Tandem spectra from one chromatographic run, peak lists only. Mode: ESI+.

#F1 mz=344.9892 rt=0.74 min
262.9815,1.000;
104.9925,0.428;
271.1133,0.193;
180.9757,0.128;
202.9707,0.102;
328.2001,0.081;
277.1060,0.063

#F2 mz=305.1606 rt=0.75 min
305.1564,1.000;
222.9683,0.117;
273.0982,0.070;
64.9771,0.022;
125.0692,0.011

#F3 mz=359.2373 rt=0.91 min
359.2327,1.000;
350.2261,0.636;
350.7313,0.227;
323.2043,0.222;
210.9573,0.187;
216.9511,0.182;
337.2269,0.151;
222.9365,0.150;
114.0891,0.149;
98.9739,0.138;
256.9625,0.138;
271.1504,0.136;
341.7240,0.135;
341.2137,0.126;
351.2228,0.125;
332.2121,0.123;
278.9359,0.115;
70.0651,0.089;
99.9802,0.073;
101.1157,0.072;
342.2241,0.065;
183.1180,0.054

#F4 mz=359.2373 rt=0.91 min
216.9494,1.000;
228.1375,0.608;
350.7350,0.403;
339.0075,0.355;
341.9122,0.340;
322.8824,0.312;
277.9590,0.273

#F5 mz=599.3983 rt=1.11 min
599.3899,1.000;
102.0927,0.132;
521.9783,0.126;
298.1945,0.097;
184.1734,0.040;
335.1444,0.038;
596.8879,0.032

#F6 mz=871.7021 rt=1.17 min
291.2349,1.000;
581.4642,0.614;
871.6899,0.150;
726.1286,0.036;
582.4647,0.034;
313.2170,0.024

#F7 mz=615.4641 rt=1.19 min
325.2280,1.000;
326.2307,0.272;
86.0977,0.221;
381.2875,0.133;
217.1666,0.104;
291.2382,0.069

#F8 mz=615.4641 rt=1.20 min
325.2274,1.000;
469.8042,0.349;
324.1948,0.174;
291.2292,0.096;
356.0664,0.081;
238.1641,0.078;
313.2146,0.077;
324.6955,0.073;
64.9777,0.066;
326.2275,0.064;
326.0632,0.059;
82.9434,0.050;
233.1615,0.048;
251.1271,0.035

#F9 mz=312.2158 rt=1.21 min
251.1264,1.000;
107.0097,0.243;
234.8892,0.072;
294.9081,0.058;
226.1394,0.040

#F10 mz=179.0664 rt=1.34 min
162.0544,1.000;
134.0606,0.342;
94.0645,0.229;
138.0565,0.112;
136.9238,0.075;
123.0778,0.062;
142.9328,0.045;
137.9192,0.036;
121.0958,0.024

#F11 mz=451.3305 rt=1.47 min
416.3089,1.000;
341.2772,0.585;
415.3000,0.573;
434.3217,0.462;
322.2593,0.210;
78.0502,0.186;
323.2682,0.186;
397.2843,0.139;
151.1114,0.110;
226.1293,0.108;
188.1190,0.104;
202.1618,0.098;
223.1487,0.086;
219.1336,0.081;
340.2745,0.081;
184.0928,0.073;
90.0900,0.073;
252.1631,0.048;
282.2061,0.035

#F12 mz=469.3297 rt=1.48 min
416.3098,1.000;
434.3203,0.481;
341.2779,0.310;
415.3040,0.291;
323.2646,0.123;
340.2720,0.108;
227.1431,0.045;
76.0392,0.040;
186.1133,0.037;
194.1612,0.033;
452.3289,0.031;
322.2596,0.030;
359.2852,0.029;
228.1519,0.027;
435.2752,0.026;
370.2463,0.025;
177.1559,0.023;
241.1528,0.023;
187.1141,0.023;
284.2039,0.023;
217.1883,0.021

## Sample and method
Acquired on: 6560 Q-TOF LC/MS
Study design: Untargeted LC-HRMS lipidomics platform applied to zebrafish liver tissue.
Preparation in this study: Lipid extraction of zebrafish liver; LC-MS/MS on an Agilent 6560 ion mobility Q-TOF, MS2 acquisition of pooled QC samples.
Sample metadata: run type: pooled QC
Project: Lipidomics of zebrafish liver tissues
